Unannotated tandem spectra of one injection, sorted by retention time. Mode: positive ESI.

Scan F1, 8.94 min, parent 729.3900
strong (>30%): 670.3514 669.4033
medium (5-30%): 671.5231 614.2999 613.2884 711.9265
weak (<5%): 673.4656 685.3933 712.7205 603.4648 679.5562 429.2727 644.1204 267.3358 699.3643 692.5118 451.2640 668.4344 663.4022 693.3588 637.5128 677.3571 711.0092 465.3624 255.0852 624.5831 526.9621 570.4257

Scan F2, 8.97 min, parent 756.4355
strong (>30%): 669.2775
medium (5-30%): 613.2185 747.5565 698.5391 738.4536 538.2988 697.3276
weak (<5%): 724.5439 699.4374 695.4089 696.3174 320.1467 670.2510 671.2998 723.6905 707.1320 737.8121 719.3987 725.3079 713.6506 591.6620 693.3022 520.2405 740.4063 635.0096 673.2380 726.0969 720.5424

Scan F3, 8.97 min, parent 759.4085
strong (>30%): 401.2087 227.0678 575.3495
medium (5-30%): 701.3569 363.1711 127.0154 691.3135 245.0937 197.0567 419.2346 184.0735 416.1752 241.0603 98.8701 283.2642 493.8688
weak (<5%): 464.7049 646.4559 755.7939 402.4120 151.8203 723.3637 489.2216 273.0500 121.0360 194.0735 182.2033 150.1838

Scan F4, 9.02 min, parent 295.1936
strong (>30%): 263.2921 277.2209
medium (5-30%): 245.2907 278.0492 235.0542 221.1778 169.0787 253.2096 157.1709 260.3008 143.0634 239.1556 207.1494 137.0703 150.9638 97.1177 153.0739 249.2743 95.1267 109.1153 225.1846 167.2185
weak (<5%): 171.0646 267.1156 178.1871 280.0982 212.9420 149.0050

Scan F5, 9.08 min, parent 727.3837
strong (>30%): 669.3178
medium (5-30%): 667.6025 709.4886 669.9901 710.4694
weak (<5%): 666.9484 573.5601 184.1027 642.1760 671.7866 718.4831 698.4561 690.8678 643.0267 510.4982 505.2062 708.7296 694.6169 371.3349 683.2004

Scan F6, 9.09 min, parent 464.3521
strong (>30%): 222.1285 221.1223
medium (5-30%): 164.1008 236.1219 400.3005 399.2944 163.0944
weak (<5%): 432.3268 235.1157 162.1074 190.1024 254.1545 162.0852 431.3208 161.1011 193.1272 194.1337 165.1071 237.1282 157.0718 189.0962 371.2997

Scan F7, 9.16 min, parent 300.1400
strong (>30%): 283.2369 282.3284
medium (5-30%): 272.1309 255.1853 189.1743 276.9182 242.8757 284.0942 168.1306
weak (<5%): 211.9500 211.1957 129.9923 215.1026 241.0294 98.9492 271.2723 187.1174 245.0928 257.1646 120.9956 139.1093 227.1998 181.1939 245.8507 106.0129 81.0190 110.1092 249.1907

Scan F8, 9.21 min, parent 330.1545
strong (>30%): 186.0967 313.2462 294.1741 312.2352 270.2065 268.3041 145.1737 311.1490
medium (5-30%): 258.1116 272.0400 255.3013 238.2950 191.1440 170.8897 213.1745 271.0711 130.0795 205.1669 90.0947 274.2285 83.1028 129.0133 243.2590 254.1636 220.2777 247.2660
weak (<5%): 253.1350 217.1985

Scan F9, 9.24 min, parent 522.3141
strong (>30%): 312.1168 522.3157
medium (5-30%): 264.1500 474.3484 227.0641
weak (<5%): 221.1075

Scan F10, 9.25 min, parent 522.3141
strong (>30%): 312.1352
medium (5-30%): 522.3195 474.3592
weak (<5%): 264.1379 227.0557

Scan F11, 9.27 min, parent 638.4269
strong (>30%): 582.2846 354.1911 353.1877
medium (5-30%): 526.2238 165.0311 581.2818 297.1246 298.1283 241.0626 525.2206
weak (<5%): 242.0658 166.0344 526.1529 229.0986 393.0879 239.0831 394.0917

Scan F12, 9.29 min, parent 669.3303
strong (>30%): 195.0417 557.2068 613.2688
medium (5-30%): 363.1721 669.3300 369.2149 165.0312 385.2140
weak (<5%): 307.1095 501.1437 245.0938 229.0989 419.2346 112.9997 313.1198 377.1878 181.0263

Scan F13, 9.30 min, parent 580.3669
strong (>30%): 522.3144 312.1162
medium (5-30%): 474.3471 264.1495
weak (<5%): 227.0635

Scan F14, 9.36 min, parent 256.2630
strong (>30%): 102.1393 198.1855 238.1073
medium (5-30%): 135.1048 186.2274 199.0411 214.1160 196.1425 124.0031 144.1435 210.1042 88.9770 197.0199 107.1036 182.0150

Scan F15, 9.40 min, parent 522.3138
strong (>30%): 312.1163 522.3145
medium (5-30%): 264.1495 474.3474 227.0637
weak (<5%): 221.1072 269.0734

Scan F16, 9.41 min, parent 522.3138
strong (>30%): 312.0754
medium (5-30%): 474.3236
weak (<5%): 264.0809 313.0465

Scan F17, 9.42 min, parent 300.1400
strong (>30%): 283.1446 282.3102
medium (5-30%): 240.0552 168.0461 283.9741 258.1830 203.1974 216.1792 264.0586 244.2711 245.2307
weak (<5%): 200.0880 239.2649 175.0182 242.1262 257.1840 186.1519 180.2333 90.0399 136.0400 255.3115 232.2825 128.9845 256.0150 241.2231 109.0971 149.0977 238.2831

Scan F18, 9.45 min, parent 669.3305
strong (>30%): 195.0419 613.2692 557.2070 369.1833 669.3313
medium (5-30%): 313.1201 363.1724 181.0262 245.0940 385.2143 165.0313 283.1098 501.1442
weak (<5%): 307.1097 229.0990 189.0310 419.2357 383.1992 339.1730 227.0476 353.1874 112.9996

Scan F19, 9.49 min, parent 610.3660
strong (>30%): 562.3997 610.3667 221.1073 269.0742
medium (5-30%): 283.2632 295.0898 247.1230 207.0918 368.3158
weak (<5%): 243.0586 400.1688 290.1651 338.1319 285.0690 255.0589 352.2010 255.2318 219.0923 195.0917 267.0584 239.0634 355.0691 311.0836 342.2996 228.0478

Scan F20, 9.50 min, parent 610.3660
strong (>30%): 562.3690
medium (5-30%): 563.3391 269.0058 221.0653 283.2141 566.2699
weak (<5%): 355.0048 243.0108 328.1085 207.1380 593.4591 592.3672 417.2776 284.9264 400.1920 255.0846

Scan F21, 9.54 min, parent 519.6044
strong (>30%): 201.0808
medium (5-30%): 461.2494 379.3422 501.3665
weak (<5%): 502.4163 202.1193 473.4798 487.1406 513.8738 483.2693 360.2840 309.2745 459.3333 435.0462 434.0989 375.1989 511.1332 311.1582 437.1915 476.5305 423.9519 440.7538 310.0952 450.8754 457.0126 462.3380 463.2982 220.1465

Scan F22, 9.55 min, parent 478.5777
strong (>30%): 161.0780
medium (5-30%): 143.0452
weak (<5%): 102.0407 267.1583 101.0343 240.1386 142.0611 266.1543 235.1324 234.1286 167.9936 222.1283 202.1017 203.1053 268.1608 239.1318 161.1044 221.1220 180.1175 162.1071 129.0518

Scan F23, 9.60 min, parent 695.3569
strong (>30%): 184.0233
medium (5-30%): 637.2389 677.4529 185.1021 659.3694 621.3666 364.9511 635.4612 457.0722
weak (<5%): 676.6705 663.1061 651.3259 577.3260 678.3815 414.3520 610.0201 605.3596 686.7853 578.9481 592.2086 395.3269 553.6315 657.2513 634.7050 648.7898 513.4326 324.8081 555.0701

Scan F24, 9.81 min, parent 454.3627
strong (>30%): 324.3258
medium (5-30%): 398.2419 184.1360 142.9084 210.8203 189.9539 250.0860 155.9173 142.9550 273.2299 174.9136

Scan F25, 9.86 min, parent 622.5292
strong (>30%): 496.5222 322.0561 196.0479
medium (5-30%): 195.0418
weak (<5%): 166.0374 165.0312 323.0607 495.5204 128.0217 321.0493 179.0468

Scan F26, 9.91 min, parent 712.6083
strong (>30%): 528.5477
medium (5-30%): 228.0740 191.1428 127.0153 529.5502
weak (<5%): 128.0217 467.4093 354.0821 227.0673 184.0731 495.4403 587.2740 479.2502 610.1425 527.5500

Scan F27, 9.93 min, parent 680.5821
strong (>30%): 501.2949 104.1067
medium (5-30%): 560.3677 184.0731 185.0772
weak (<5%): 355.3214 186.0770 285.8414 106.9985 128.0915 234.9476 134.0998 340.1516 200.1817 371.1852 200.1965

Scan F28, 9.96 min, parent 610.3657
strong (>30%): 562.4000 610.3674 221.1073 269.0742
medium (5-30%): 295.0897 247.1231
weak (<5%): 368.3158 400.1693 290.1649 338.1321 352.2016 255.2319

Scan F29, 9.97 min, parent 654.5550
strong (>30%): 528.5483 228.0743
medium (5-30%): 127.0154 128.0218 227.0679
weak (<5%): 198.0637 354.0821 179.0470 262.0814 203.0083 206.0558 215.0645 299.9475

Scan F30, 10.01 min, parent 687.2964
strong (>30%): 631.2349 575.1724 387.1487
medium (5-30%): 331.0862 687.2975 198.9922 519.1101
weak (<5%): 239.0469 275.0236 147.1169 245.0938 189.1639

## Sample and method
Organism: Homo sapiens
Instrument: LTQ Velos ETD
Sample: material: cerebrospinal fluid; clinical group: reference population (no known metabolic disease); method: lipidomics LC-MS/MS positive mode
Dataset: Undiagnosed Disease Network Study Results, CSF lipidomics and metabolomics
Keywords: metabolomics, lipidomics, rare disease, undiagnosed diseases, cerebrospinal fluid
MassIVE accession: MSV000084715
